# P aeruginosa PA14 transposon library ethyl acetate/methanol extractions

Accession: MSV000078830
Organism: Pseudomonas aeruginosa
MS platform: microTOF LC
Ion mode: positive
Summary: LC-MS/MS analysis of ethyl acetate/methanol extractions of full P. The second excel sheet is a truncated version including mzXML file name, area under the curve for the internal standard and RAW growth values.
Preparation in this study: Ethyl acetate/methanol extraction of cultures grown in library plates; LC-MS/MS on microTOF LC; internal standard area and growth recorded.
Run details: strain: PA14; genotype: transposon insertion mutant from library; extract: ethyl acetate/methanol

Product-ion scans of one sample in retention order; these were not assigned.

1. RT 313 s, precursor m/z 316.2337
146.0618,11|158.0605,11|159.0696,59|160.0715,19|162.0539,21|172.0757,23|174.0579,7|175.0629,46|176.0670,12|186.0895,21|188.0744,19|189.0789,7|298.2195,8|314.2133,100

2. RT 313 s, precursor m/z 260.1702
104.0447,9|132.0851,9|145.0542,9|146.0653,12|147.0707,44|159.0659,26|162.0527,23|175.0632,100|176.0700,16|186.0571,36|188.0734,26|189.0778,10|200.1352,9|258.1502,19

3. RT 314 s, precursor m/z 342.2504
158.0614,41|159.0678,74|172.0782,100|176.0696,78|184.0719,75|198.1025,46|199.0977,59|203.0947,52|216.1046,45|226.1255,49|230.1270,54|244.1345,82|324.2303,67|340.2333,75

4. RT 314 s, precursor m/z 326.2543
146.0273,10|159.0690,25|160.0739,8|172.0743,27|173.0837,11|183.0720,7|184.0761,16|185.0860,12|186.0895,8|190.0348,12|198.0956,15|199.1024,7|210.0993,6|324.2302,100

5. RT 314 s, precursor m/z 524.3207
153.1276,31|169.0478,10|171.1391,11|203.0220,9|203.1038,9|211.1324,100|212.1313,13|245.0267,13|263.1212,13|305.1256,11|357.1897,83|381.2624,65|397.2197,9|415.2477,9

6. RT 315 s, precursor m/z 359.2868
79.0573,8|80.0578,9|83.0911,7|93.0692,18|95.0904,8|97.0664,18|107.0871,24|111.1174,25|135.1166,10|153.1285,100|154.1313,13|171.1384,17|302.6892,10|357.2704,10

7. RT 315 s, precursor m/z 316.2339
146.0610,14|158.0578,10|159.0681,100|160.0783,8|162.0549,35|172.0767,23|174.0639,10|175.0609,48|176.0720,12|186.0897,18|188.0737,24|189.0747,10|245.1063,9|314.2118,96

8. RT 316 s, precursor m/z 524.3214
85.0313,8|135.1203,6|158.9990,6|171.1374,10|185.0115,10|187.0524,6|211.1302,47|245.1024,7|287.1168,6|305.1305,9|331.1494,8|357.1893,71|381.2610,100|409.1706,6

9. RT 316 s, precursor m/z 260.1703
130.0710,6|146.0591,28|147.0668,33|158.0660,8|159.0765,6|175.0645,100|176.0692,21|176.1822,7|183.0586,9|186.0593,22|188.0683,22|200.1081,6|202.0816,8|258.1500,14

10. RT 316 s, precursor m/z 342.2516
158.0617,83|159.0673,100|160.0766,30|172.0779,36|173.0807,24|183.0672,30|184.0719,30|186.0856,36|197.0810,40|198.0908,33|210.0967,26|226.1250,23|252.1338,27|340.2251,69

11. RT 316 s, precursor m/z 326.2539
120.0444,21|159.0712,23|172.0737,100|173.0851,31|180.0498,14|184.0760,65|186.0862,10|190.0353,49|191.0362,19|198.0923,33|199.0943,16|200.0810,8|256.1679,8|324.2383,81

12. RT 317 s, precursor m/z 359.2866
69.0730,10|79.0516,8|81.0704,7|83.0855,14|93.0708,14|95.0861,27|97.0629,8|98.0572,7|107.0880,22|109.0976,8|133.1053,8|135.1132,19|136.1224,8|153.1277,100
